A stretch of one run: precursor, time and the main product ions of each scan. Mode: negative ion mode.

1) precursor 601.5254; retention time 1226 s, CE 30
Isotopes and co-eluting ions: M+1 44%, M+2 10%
(521.1843 999)
(320.3408 937)
(62.0631 828)
(396.7498 812)
(302.1046 806)
(87.8878 783)
(67.0540 782)

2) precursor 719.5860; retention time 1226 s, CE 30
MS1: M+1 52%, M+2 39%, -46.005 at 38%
(61.9873 999)
(59.0128 849)
(112.9847 489)
(299.9446 376)
(373.6835 371)
(166.8141 341)
(456.0242 314)
(78.0568 279)

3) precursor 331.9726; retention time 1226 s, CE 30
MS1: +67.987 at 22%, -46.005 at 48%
(128.0092 999)
(217.9791 272)
(106.9850 79)
(195.9962 73)
(195.9845 59)
(112.9843 56)
(191.2304 50)
(304.9064 49)

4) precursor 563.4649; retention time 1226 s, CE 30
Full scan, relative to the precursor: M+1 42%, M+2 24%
(495.4799 999)
(59.0127 571)
(113.0946 459)
(293.8120 454)
(162.1287 404)
(61.9697 382)
(293.0859 371)
(108.0942 369)
(95.0535 342)

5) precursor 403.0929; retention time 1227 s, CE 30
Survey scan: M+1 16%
(100.9326 999)
(115.9197 919)
(158.9747 916)
(329.8985 279)
(212.7878 278)
(302.8590 278)
(321.9849 269)
(307.1414 254)
(252.7873 248)
(95.8762 222)

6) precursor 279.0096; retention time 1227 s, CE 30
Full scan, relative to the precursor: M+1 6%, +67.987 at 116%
(128.0092 999)
(232.9246 76)
(215.1145 74)
(243.1096 58)
(197.7633 22)
(154.0043 22)
(74.9847 22)
(161.9296 21)

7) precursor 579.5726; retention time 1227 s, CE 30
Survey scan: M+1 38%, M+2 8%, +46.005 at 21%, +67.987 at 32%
(579.5729 999)
(59.0127 680)
(549.5629 319)
(535.5463 204)
(91.0210 195)
(511.4714 163)
(533.5672 112)
(105.0109 105)
(433.2067 102)
(155.0058 98)
(435.9052 97)
(150.9107 92)
(311.8862 90)
(136.0137 86)
(93.0437 82)
(94.9368 79)

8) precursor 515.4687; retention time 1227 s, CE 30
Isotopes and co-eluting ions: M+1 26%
(311.1686 999)
(81.0353 613)
(269.2605 434)
(314.9571 415)
(133.1774 396)

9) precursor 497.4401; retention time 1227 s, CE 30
(481.4071 999)
(91.0210 773)
(59.0127 168)
(390.0403 115)
(414.7422 99)

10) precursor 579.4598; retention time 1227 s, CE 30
(59.0127 999)
(549.5601 324)
(533.5652 191)
(427.0970 170)
(253.3082 164)
(276.8912 151)
(228.0561 146)
(56.0123 134)
(116.8852 130)
(152.9527 127)

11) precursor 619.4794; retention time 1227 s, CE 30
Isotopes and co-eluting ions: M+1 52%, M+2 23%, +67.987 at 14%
(551.5411 999)
(150.9886 565)
(202.8571 541)
(55.9910 450)

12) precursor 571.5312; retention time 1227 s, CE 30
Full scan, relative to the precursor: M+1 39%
(162.1418 999)
(359.1916 845)
(104.8541 801)
(364.8102 797)

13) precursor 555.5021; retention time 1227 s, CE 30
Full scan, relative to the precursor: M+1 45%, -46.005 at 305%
(555.4976 999)
(210.2391 540)
(93.0166 488)
(463.4525 340)
(91.0210 313)
(210.2515 215)
(535.4905 113)
(366.2903 59)
(404.8219 49)
(121.8725 47)
(147.8100 45)
(199.0456 44)
(85.0195 43)
(423.9380 42)

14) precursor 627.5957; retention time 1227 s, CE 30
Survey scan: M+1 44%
(210.2224 999)
(210.2421 965)
(210.2049 266)
(91.0212 247)
(241.9276 242)
(209.2460 240)
(173.2117 226)
(210.2611 222)
(325.0818 211)
(89.9817 208)
(344.7187 199)

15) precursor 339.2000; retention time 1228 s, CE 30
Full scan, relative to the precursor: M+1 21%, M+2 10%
(339.1998 999)
(128.0091 34)
(86.0399 17)
(76.8924 16)

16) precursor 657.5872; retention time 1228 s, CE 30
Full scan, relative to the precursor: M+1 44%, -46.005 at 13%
(112.9844 999)
(425.9575 832)
(515.0346 812)
(319.1952 759)
(337.9553 752)
(62.8931 720)
(133.1197 718)
(441.1350 695)
(58.0688 674)
(70.0010 670)
(77.0253 641)

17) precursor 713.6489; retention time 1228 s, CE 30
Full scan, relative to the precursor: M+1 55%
(61.9870 999)
(112.9845 936)
(272.8833 906)
(643.2480 901)
(81.0204 886)
(57.8920 873)
(341.6712 863)
(401.3538 853)
(52.0401 835)
(341.2379 799)

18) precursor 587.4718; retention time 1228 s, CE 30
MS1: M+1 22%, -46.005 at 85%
(352.2546 999)
(150.9882 966)
(487.1698 866)
(83.9610 864)
(171.0366 843)
(157.1912 712)

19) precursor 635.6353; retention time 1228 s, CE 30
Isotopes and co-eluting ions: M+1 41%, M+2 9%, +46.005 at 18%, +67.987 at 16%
(59.0127 999)
(210.9169 909)
(635.6354 739)
(605.6251 379)
(61.9873 211)
(591.6112 208)
(210.9049 198)
(522.5194 106)
(87.0439 105)
(541.0148 104)
(521.4446 101)
(209.9987 95)
(75.0965 93)
(350.6701 93)
(511.1418 89)
(252.2940 88)
(66.0061 88)
(144.9304 86)
(71.8833 84)

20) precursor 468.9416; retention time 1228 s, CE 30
(210.8283 999)
(210.8155 449)
(59.0127 282)
(424.4244 172)
(91.0210 152)
(162.1619 140)
(438.4403 136)
(159.9860 123)
(409.6830 120)
(439.4475 118)
(400.4237 115)
(113.9103 112)
(51.9139 109)
(316.0997 106)
(200.2234 100)

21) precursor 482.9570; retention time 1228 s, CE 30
(59.0127 999)
(467.3945 316)
(75.0076 297)
(91.0210 273)
(98.9608 229)
(121.9758 211)
(192.1694 190)

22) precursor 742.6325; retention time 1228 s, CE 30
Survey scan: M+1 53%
(61.9872 999)
(361.0862 67)
(225.2757 54)
(372.2196 51)
(257.2181 50)
(207.7909 47)
(200.9269 47)
(53.9489 45)
(170.1226 42)
(75.8786 42)
(70.0088 42)
(87.0935 41)

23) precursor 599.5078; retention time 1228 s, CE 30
(91.0212 999)
(68.0527 815)
(112.9659 703)
(102.0513 672)
(132.9557 656)

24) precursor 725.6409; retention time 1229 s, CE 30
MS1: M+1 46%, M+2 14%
(302.6088 999)
(302.5873 669)
(700.3392 522)
(146.7948 388)
(528.5375 365)
(95.4677 357)
(71.5070 353)
(80.5414 353)
(269.3102 349)
(68.7139 349)
(141.7442 346)
(62.8641 344)
(62.6350 340)
(51.8326 334)
(133.6156 330)
(58.6475 311)
(51.5410 306)
(76.3283 280)

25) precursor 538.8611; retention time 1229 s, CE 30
(210.9250 999)
(59.0127 425)
(508.5188 194)
(91.0210 157)
(523.4543 120)
(210.9455 118)
(119.0022 100)
(198.8062 99)
(132.0598 95)
(75.0128 92)
(112.8678 89)
(93.9235 87)

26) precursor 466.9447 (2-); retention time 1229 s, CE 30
(423.4205 999)
(437.4358 761)
(210.9096 332)
(214.5858 287)
(302.5984 226)
(210.9280 222)
(87.0440 183)
(437.4053 143)
(214.5754 138)
(421.4390 129)
(85.2891 113)
(531.9330 104)
(165.7368 104)
(167.7119 95)
(210.9471 95)
(310.4538 89)
(114.0033 89)
(73.3764 86)
(214.5995 84)
(224.2349 81)
(68.9241 76)

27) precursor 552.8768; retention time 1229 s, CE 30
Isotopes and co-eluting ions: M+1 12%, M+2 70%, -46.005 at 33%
(91.0210 999)
(59.0127 496)
(537.4707 454)
(522.5316 323)
(316.2285 208)
(429.5252 179)
(532.0156 178)
(191.9190 174)
(81.0347 171)
(367.7243 168)

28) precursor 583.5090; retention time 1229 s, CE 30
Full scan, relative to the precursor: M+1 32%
(93.0166 999)
(91.0209 958)
(491.4839 441)
(307.6974 194)
(295.2708 190)
(495.2155 188)
(60.0244 187)
(62.9767 172)
(250.1378 155)
(313.8376 149)
(240.1313 143)
(109.9097 141)

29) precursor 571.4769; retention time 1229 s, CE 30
(210.8871 999)
(210.8994 208)
(162.1542 100)
(530.9506 96)
(81.0600 96)
(166.1200 93)
(229.7679 87)
(151.9041 85)
(129.0706 83)

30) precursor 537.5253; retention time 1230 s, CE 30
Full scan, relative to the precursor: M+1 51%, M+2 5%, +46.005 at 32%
(537.5248 999)
(59.0127 899)
(507.5139 350)
(91.0209 177)
(491.5185 79)
(394.6921 71)
(150.0862 66)
(172.9649 63)
(340.8653 61)
(192.1839 54)
(193.0401 54)
(62.9252 52)

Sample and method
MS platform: Thermo Q Exactive HF-X Orbitrap
Preparation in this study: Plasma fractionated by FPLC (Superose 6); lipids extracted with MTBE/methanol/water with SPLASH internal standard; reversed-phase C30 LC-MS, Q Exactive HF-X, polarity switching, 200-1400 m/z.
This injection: method: reversed phase C30, polarity switching; run type: pooled QC; material: Blood (plasma); sec fraction: QC Pool; sample source: Plasma VLDL Fraction
Title: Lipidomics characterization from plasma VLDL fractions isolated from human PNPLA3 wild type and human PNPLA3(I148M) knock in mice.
